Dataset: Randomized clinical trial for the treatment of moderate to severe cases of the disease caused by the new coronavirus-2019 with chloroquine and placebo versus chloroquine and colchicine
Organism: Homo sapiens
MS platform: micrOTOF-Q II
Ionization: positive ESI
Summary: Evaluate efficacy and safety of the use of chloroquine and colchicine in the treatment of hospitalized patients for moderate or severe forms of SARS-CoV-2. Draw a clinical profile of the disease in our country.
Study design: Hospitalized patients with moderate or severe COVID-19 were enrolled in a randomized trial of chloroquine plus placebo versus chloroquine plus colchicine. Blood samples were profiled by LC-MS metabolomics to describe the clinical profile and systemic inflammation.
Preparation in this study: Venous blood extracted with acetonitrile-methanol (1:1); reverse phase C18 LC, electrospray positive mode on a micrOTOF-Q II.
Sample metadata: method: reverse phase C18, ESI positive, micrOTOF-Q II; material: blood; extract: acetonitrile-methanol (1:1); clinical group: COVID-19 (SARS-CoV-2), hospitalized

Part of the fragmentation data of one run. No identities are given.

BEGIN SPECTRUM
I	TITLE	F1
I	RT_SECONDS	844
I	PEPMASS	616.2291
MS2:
616.232 / 100.0
516.293 / 26.0
614.217 / 22.4
104.100 / 14.9
517.312 / 13.0
378.118 / 12.4
547.974 / 10.9
305.990 / 8.6
109.042 / 8.4
288.958 / 8.4
END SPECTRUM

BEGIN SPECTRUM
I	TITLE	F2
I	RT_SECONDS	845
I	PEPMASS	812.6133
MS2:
812.618 / 100.0
104.099 / 45.2
124.996 / 32.4
266.014 / 25.5
483.310 / 24.5
604.215 / 24.5
641.861 / 23.9
108.082 / 22.9
226.004 / 22.9
472.215 / 22.9
END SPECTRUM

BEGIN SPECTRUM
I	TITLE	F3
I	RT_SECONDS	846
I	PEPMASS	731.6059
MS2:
731.599 / 100.0
124.998 / 30.3
351.881 / 15.7
358.402 / 14.6
729.572 / 13.8
185.065 / 13.0
271.016 / 13.0
327.931 / 13.0
349.252 / 13.0
184.069 / 12.7
END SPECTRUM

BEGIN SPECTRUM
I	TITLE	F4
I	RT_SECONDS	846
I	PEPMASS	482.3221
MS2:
482.327 / 100.0
339.265 / 29.1
464.298 / 29.1
338.277 / 26.6
287.049 / 24.2
86.094 / 22.9
394.191 / 20.9
299.884 / 18.4
125.008 / 16.8
377.112 / 16.8
END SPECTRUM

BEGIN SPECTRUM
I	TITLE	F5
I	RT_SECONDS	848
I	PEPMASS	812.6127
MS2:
812.618 / 100.0
125.014 / 54.9
628.523 / 41.0
437.051 / 35.4
120.037 / 33.3
318.140 / 31.2
402.196 / 29.9
368.133 / 28.5
753.997 / 28.5
769.937 / 28.5
END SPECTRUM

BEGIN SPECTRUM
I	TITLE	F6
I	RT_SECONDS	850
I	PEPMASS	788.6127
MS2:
788.603 / 100.0
371.145 / 16.7
389.965 / 16.3
431.343 / 13.5
494.321 / 13.5
745.237 / 13.5
693.445 / 12.8
354.914 / 12.2
775.575 / 12.2
338.166 / 11.9
END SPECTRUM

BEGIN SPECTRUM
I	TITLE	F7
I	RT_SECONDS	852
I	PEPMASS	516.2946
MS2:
457.225 / 100.0
104.104 / 70.4
458.231 / 54.3
198.140 / 27.2
501.308 / 27.2
473.194 / 26.5
514.453 / 25.3
471.092 / 24.7
294.954 / 21.6
345.990 / 21.6
END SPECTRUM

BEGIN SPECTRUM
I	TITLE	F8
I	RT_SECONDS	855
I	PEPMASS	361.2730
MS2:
302.031 / 100.0
346.004 / 50.3
302.185 / 31.5
284.059 / 23.8
301.128 / 23.8
112.102 / 22.4
347.007 / 16.8
300.017 / 14.0
56.979 / 11.9
307.779 / 7.7
END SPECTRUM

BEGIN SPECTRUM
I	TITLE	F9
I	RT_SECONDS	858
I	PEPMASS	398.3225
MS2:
398.324 / 100.0
339.259 / 11.4
340.243 / 10.9
156.897 / 4.0
261.930 / 3.8
236.809 / 3.5
311.275 / 3.2
356.896 / 2.9
331.865 / 2.8
374.934 / 2.7
END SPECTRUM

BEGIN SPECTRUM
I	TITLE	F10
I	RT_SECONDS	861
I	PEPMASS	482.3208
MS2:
482.322 / 100.0
104.105 / 35.0
124.996 / 17.0
464.321 / 14.7
465.315 / 5.4
339.274 / 4.7
299.260 / 3.9
338.364 / 2.6
286.088 / 2.5
109.110 / 2.4
END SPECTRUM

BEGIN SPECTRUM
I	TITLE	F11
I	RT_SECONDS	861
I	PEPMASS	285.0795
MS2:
285.077 / 100.0
95.086 / 4.2
268.243 / 4.2
257.080 / 3.9
119.069 / 3.6
104.050 / 2.8
162.005 / 2.6
116.044 / 2.1
270.061 / 1.7
110.083 / 1.3
END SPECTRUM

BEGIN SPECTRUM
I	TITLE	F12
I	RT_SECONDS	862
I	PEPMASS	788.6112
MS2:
788.602 / 100.0
772.366 / 26.0
280.151 / 18.4
522.315 / 18.4
120.094 / 16.7
299.257 / 16.3
104.102 / 14.6
361.251 / 14.6
402.910 / 14.6
631.236 / 13.2
END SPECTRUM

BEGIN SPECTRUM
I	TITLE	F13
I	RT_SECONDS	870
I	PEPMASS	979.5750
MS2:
502.288 / 100.0
478.285 / 96.1
503.288 / 96.0
479.293 / 36.4
337.264 / 26.3
361.272 / 23.8
504.299 / 13.9
338.264 / 12.5
482.316 / 12.5
480.296 / 9.1
END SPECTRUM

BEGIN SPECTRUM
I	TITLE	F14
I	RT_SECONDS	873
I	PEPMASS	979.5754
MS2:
503.300 / 100.0
478.291 / 85.9
502.290 / 77.7
479.297 / 47.5
504.299 / 34.9
338.268 / 24.6
337.273 / 24.3
120.078 / 15.5
392.886 / 15.0
505.290 / 15.0
END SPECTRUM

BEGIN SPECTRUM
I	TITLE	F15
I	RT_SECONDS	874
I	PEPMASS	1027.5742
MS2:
526.288 / 100.0
502.291 / 54.6
527.286 / 19.0
385.280 / 11.6
528.285 / 7.9
386.270 / 7.3
361.266 / 7.0
525.284 / 5.1
598.261 / 5.0
508.262 / 4.9
END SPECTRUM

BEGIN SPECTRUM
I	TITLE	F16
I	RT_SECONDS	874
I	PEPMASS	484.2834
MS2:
482.321 / 100.0
104.104 / 38.6
98.979 / 36.7
464.312 / 26.6
323.950 / 24.6
311.123 / 23.2
415.099 / 21.3
125.006 / 19.8
305.133 / 19.8
452.211 / 17.9
END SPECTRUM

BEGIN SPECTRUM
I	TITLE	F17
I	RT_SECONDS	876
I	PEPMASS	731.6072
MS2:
731.612 / 100.0
729.591 / 17.1
104.102 / 16.6
556.216 / 12.4
676.188 / 12.2
560.189 / 11.9
340.163 / 11.4
478.170 / 10.6
561.124 / 10.6
682.736 / 10.6
END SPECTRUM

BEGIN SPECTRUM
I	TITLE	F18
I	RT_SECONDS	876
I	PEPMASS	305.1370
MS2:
109.030 / 100.0
305.138 / 88.6
287.163 / 46.8
225.032 / 35.4
71.027 / 19.0
231.220 / 19.0
242.848 / 16.5
END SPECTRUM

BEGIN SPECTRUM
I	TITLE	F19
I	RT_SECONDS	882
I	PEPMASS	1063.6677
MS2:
1063.669 / 100.0
104.104 / 79.7
520.336 / 72.8
544.336 / 63.2
521.339 / 26.1
545.345 / 16.2
526.326 / 10.2
502.326 / 9.9
105.109 / 4.6
483.236 / 4.3
END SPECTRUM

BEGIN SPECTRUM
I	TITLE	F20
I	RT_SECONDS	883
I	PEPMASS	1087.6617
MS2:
1087.666 / 100.0
104.104 / 79.8
520.337 / 59.8
568.333 / 57.5
544.338 / 50.1
521.329 / 20.0
545.341 / 16.7
569.342 / 13.5
502.324 / 11.4
483.244 / 10.5
END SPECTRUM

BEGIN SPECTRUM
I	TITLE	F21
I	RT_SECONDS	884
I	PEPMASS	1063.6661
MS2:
1063.666 / 100.0
520.333 / 86.6
544.336 / 75.4
104.104 / 73.9
545.339 / 28.5
521.339 / 23.8
526.323 / 11.5
502.327 / 11.5
483.249 / 6.8
522.352 / 6.5
END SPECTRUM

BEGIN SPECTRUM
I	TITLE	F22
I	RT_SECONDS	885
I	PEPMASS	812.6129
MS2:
542.320 / 100.0
104.104 / 72.5
812.622 / 70.5
520.343 / 62.0
543.342 / 42.0
483.252 / 41.5
548.874 / 31.0
337.257 / 24.5
502.316 / 24.5
305.844 / 23.5
END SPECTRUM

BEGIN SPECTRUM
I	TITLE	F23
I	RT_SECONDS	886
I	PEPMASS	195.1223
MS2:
107.064 / 100.0
139.066 / 55.0
116.441 / 45.0
163.960 / 45.0
END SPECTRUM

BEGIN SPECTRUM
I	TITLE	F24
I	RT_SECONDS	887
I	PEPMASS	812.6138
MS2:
812.609 / 100.0
104.108 / 24.3
184.083 / 13.4
307.157 / 11.0
586.943 / 10.3
262.278 / 9.6
102.109 / 9.4
124.995 / 9.2
670.102 / 9.0
544.333 / 7.9
END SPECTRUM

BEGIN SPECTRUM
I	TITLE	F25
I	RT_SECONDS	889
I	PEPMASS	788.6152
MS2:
788.610 / 100.0
542.305 / 18.2
467.115 / 14.1
340.189 / 13.5
504.775 / 13.2
98.983 / 12.9
562.245 / 12.9
617.894 / 12.9
584.445 / 11.6
483.246 / 11.3
END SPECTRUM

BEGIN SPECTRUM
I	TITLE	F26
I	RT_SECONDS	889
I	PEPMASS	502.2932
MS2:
363.289 / 100.0
361.269 / 21.0
394.117 / 17.0
364.282 / 14.0
396.107 / 11.8
441.219 / 9.2
326.995 / 8.6
106.004 / 8.1
107.083 / 8.1
110.100 / 7.4
END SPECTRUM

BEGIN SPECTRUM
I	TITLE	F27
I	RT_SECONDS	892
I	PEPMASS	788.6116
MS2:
788.611 / 100.0
104.102 / 37.8
658.303 / 21.1
369.174 / 13.3
518.332 / 13.3
424.338 / 13.1
361.188 / 12.2
518.862 / 12.2
416.212 / 11.9
409.268 / 11.4
END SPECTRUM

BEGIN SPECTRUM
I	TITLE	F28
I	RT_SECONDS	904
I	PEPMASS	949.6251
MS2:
496.330 / 100.0
313.277 / 32.2
497.339 / 28.6
748.722 / 22.3
326.160 / 21.4
126.045 / 20.1
760.377 / 19.2
184.045 / 18.8
553.252 / 18.8
120.078 / 17.9
END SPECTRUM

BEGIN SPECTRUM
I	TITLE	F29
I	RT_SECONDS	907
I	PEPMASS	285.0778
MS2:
285.076 / 100.0
259.081 / 6.5
105.025 / 6.1
257.069 / 5.4
133.073 / 4.7
127.016 / 4.3
125.038 / 4.1
150.002 / 3.7
214.072 / 3.7
258.088 / 3.7
END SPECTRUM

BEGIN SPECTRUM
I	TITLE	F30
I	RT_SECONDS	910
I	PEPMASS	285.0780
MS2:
259.072 / 100.0
140.021 / 79.4
104.046 / 64.7
125.012 / 61.7
103.045 / 54.4
129.027 / 52.9
151.116 / 51.4
117.097 / 48.5
150.005 / 38.2
113.958 / 29.4
END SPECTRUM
